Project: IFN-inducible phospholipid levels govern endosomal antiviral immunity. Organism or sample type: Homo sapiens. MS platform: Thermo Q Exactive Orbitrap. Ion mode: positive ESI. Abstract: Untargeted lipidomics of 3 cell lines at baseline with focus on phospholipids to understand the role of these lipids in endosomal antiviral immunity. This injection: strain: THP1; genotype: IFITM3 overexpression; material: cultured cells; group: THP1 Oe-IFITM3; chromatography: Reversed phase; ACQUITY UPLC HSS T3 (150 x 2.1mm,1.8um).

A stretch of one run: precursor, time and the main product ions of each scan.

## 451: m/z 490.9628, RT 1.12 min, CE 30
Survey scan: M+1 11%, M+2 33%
dominant, > 25 %: m/z 80.9485 104.9927 186.9119 186.9953 268.9149
intermediate, 5–25 %: m/z 82.9456 204.9228 244.9538 246.9511 268.9975 350.9181
minor, ≤ 5 %: m/z 128.9532 162.9505 244.8703

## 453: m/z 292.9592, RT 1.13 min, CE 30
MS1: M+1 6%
dominant, > 25 %: m/z 128.9536
intermediate, 5–25 %: m/z 104.9928

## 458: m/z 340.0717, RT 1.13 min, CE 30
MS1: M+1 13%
dominant, > 25 %: m/z 96.9223 104.9927 176.0657
intermediate, 5–25 %: m/z 164.9301 177.0691 186.9117 186.9953 202.8858 220.8961 260.8447 288.8589
minor, ≤ 5 %: m/z 120.9662 176.0407 177.0250

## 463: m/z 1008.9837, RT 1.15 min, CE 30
dominant, > 25 %: m/z 186.9952 268.9980
intermediate, 5–25 %: m/z 104.9926 128.9539 202.9692 270.0007 284.9723 292.9600 350.9161 351.0025 433.0062 514.9238 596.9312
minor, ≤ 5 %: m/z 120.9662

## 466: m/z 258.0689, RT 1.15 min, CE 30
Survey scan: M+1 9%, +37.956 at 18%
dominant, > 25 %: m/z 96.9223 104.9927 176.0657
intermediate, 5–25 %: m/z 90.9772 94.9301 105.9960 202.8855 220.8966
minor, ≤ 5 %: m/z 62.9825 78.9563 98.9761 186.9110 186.9952 219.0820

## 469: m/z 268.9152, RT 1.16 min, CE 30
dominant, > 25 %: m/z 104.9927
intermediate, 5–25 %: m/z 186.9117 186.9952

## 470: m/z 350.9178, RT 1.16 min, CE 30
dominant, > 25 %: m/z 104.9927 186.9119 186.9953
intermediate, 5–25 %: m/z 268.9145
minor, ≤ 5 %: m/z 128.9536 204.9223

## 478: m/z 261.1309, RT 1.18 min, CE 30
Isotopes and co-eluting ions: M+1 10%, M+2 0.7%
dominant, > 25 %: m/z 164.9300 180.9039 261.1306
intermediate, 5–25 %: m/z 96.9223 98.9195 104.9928 132.1385 142.9481 181.0240 186.9118 202.8858
minor, ≤ 5 %: m/z 98.9760 220.8962 244.8959

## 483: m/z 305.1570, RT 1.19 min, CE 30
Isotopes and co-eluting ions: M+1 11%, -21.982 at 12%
dominant, > 25 %: m/z 186.9118 305.1569
intermediate, 5–25 %: m/z 104.9925 164.9299 204.9222 288.8601
minor, ≤ 5 %: m/z 76.0222 140.1046 162.0210 180.9037 244.8701 246.8668 264.9299 303.1406

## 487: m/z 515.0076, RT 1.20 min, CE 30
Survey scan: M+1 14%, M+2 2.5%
dominant, > 25 %: m/z 104.9927 186.9953 268.9982
intermediate, 5–25 %: m/z 128.9538 187.9987 268.9150
minor, ≤ 5 %: m/z 120.9666 186.9118 202.9689 270.0021

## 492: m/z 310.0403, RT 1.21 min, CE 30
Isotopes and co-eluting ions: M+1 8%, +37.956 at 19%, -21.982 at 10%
dominant, > 25 %: m/z 104.9927
intermediate, 5–25 %: m/z 62.9825 144.9274 164.9304 168.9636 186.9118 186.9952 228.0369
minor, ≤ 5 %: m/z 128.9535 144.9847 204.9221 226.9041

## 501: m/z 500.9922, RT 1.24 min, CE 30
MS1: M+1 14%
dominant, > 25 %: m/z 104.9927 128.9539 186.9952 268.9981
intermediate, 5–25 %: m/z 67.9837 155.0140 164.9300 172.9795 186.9115 226.9024 254.9819 268.9148 437.2745

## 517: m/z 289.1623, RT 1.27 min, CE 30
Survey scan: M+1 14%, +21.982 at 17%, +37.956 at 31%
dominant, > 25 %: m/z 104.9925 164.9300 186.9117
intermediate, 5–25 %: m/z 125.9772 168.9644 204.9230 210.9391 276.1865 289.1607

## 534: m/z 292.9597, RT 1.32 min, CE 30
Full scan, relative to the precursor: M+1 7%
dominant, > 25 %: m/z 128.9536
intermediate, 5–25 %: m/z 104.9928
minor, ≤ 5 %: m/z 57.1165 57.2418 57.2594 58.7982 60.1440 63.7011 88.6573 89.1766 107.4859 118.3874 130.2679 278.7881

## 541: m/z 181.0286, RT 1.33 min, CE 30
dominant, > 25 %: m/z 86.0971 98.9758 116.9861 119.0192 125.0000 140.1046 142.0348 142.9480 160.0455
intermediate, 5–25 %: m/z 60.0816 98.0581 124.9375 134.9962 138.9927

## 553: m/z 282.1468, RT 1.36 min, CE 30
dominant, > 25 %: m/z 164.9301
intermediate, 5–25 %: m/z 104.9928 120.9662 186.9121 202.8860 216.9961 220.8964 226.9044 242.8778 266.8785
minor, ≤ 5 %: m/z 78.0726 89.0957 128.9534 198.9852

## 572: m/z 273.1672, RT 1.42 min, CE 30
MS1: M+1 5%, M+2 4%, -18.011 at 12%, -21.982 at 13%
dominant, > 25 %: m/z 273.1672
intermediate, 5–25 %: m/z 62.1200 62.1544 63.7734 65.6477 67.3667 128.6990 128.9538 133.2672 142.1273 159.5783 180.6655 227.6230 234.7171

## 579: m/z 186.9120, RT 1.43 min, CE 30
dominant, > 25 %: m/z 86.0970 104.9927 119.0190 124.9999 184.0733
intermediate, 5–25 %: m/z 60.0817 101.0090 121.0165 137.0296 142.0348 142.9479 170.1538 185.0768 186.9122

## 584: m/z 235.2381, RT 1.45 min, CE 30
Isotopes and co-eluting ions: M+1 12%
dominant, > 25 %: m/z 118.1228
intermediate, 5–25 %: m/z 119.1263 132.1382 214.9393
minor, ≤ 5 %: m/z 128.9535 194.9931 213.9409

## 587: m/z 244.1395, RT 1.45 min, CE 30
dominant, > 25 %: m/z 98.9759 101.0087 104.9927 119.0191 137.0292 142.0349 160.0455 161.0659 164.9297 179.0762 186.9114
intermediate, 5–25 %: m/z 121.0166 178.0560 227.0930

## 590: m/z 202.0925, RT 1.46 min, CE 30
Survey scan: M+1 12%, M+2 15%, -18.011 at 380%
dominant, > 25 %: m/z 98.9758 114.9829 116.9861 119.0190 135.9565 153.9671 158.9723 160.0453 176.9829 177.9801
intermediate, 5–25 %: m/z 118.9675 142.0350 175.9852 186.9115

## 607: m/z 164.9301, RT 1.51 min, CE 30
dominant, > 25 %: m/z 119.0192 142.0349 164.9301
intermediate, 5–25 %: m/z 62.9825 101.0087 120.0200 121.0166 123.0556 124.0247 126.0893 137.0294 143.0365 144.0323 160.0452

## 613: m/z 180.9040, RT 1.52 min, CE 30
dominant, > 25 %: m/z 98.9758 116.9861 140.1046 142.0349 160.0453
intermediate, 5–25 %: m/z 101.0088 116.9721 119.0192 124.0244 134.9963 178.0561 180.9037
minor, ≤ 5 %: m/z 98.0580 142.9480

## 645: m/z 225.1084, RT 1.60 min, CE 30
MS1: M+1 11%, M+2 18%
dominant, > 25 %: m/z 101.0087 119.0192 142.0349 160.0454 161.0658
intermediate, 5–25 %: m/z 98.9758 120.0203 121.0167 124.0244 137.0296 143.0363 144.0320 164.9299 179.0768

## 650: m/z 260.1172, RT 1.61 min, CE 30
dominant, > 25 %: m/z 98.9757 116.9861 160.0453 164.9300
intermediate, 5–25 %: m/z 119.0192 142.9476 153.9673 158.0126 158.9723 176.0231 176.9829 177.0434 178.0561 244.8968

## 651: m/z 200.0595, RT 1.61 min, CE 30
dominant, > 25 %: m/z 98.9758 114.9829 116.9724 116.9860 153.9670 158.9724 160.0453 175.9851 176.9829 177.9800
intermediate, 5–25 %: m/z 119.0190 131.9953 135.9564 157.9744

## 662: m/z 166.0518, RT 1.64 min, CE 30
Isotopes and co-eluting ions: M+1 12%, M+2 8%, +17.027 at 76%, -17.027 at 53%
dominant, > 25 %: m/z 119.0191 142.0349
intermediate, 5–25 %: m/z 62.9826 98.9846 101.0088 120.0201 121.0166 124.0245 127.1231 137.0295 143.0362 144.0322 160.0454
minor, ≤ 5 %: m/z 161.0467

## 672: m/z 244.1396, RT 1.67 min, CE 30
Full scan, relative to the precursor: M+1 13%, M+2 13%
dominant, > 25 %: m/z 98.9759 101.0087 119.0191 142.0350 160.0453 161.0657 179.0765
intermediate, 5–25 %: m/z 116.9864 121.0166 137.0295 143.0365 162.0429 162.0673 178.0562

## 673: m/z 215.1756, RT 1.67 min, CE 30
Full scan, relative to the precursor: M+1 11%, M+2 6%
dominant, > 25 %: m/z 98.9758 98.9846 114.0914 116.9723 116.9859 127.0159 134.9722 152.9823 155.1177 155.9951 158.9725 175.9854 176.9822 194.9945

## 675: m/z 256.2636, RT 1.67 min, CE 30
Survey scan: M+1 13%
dominant, > 25 %: m/z 81.0705 98.9759 102.0088 116.9861 157.9742 158.0124 175.9851 176.0231 176.9838 193.9958 194.9934 205.1927 256.2638
intermediate, 5–25 %: m/z 116.8726
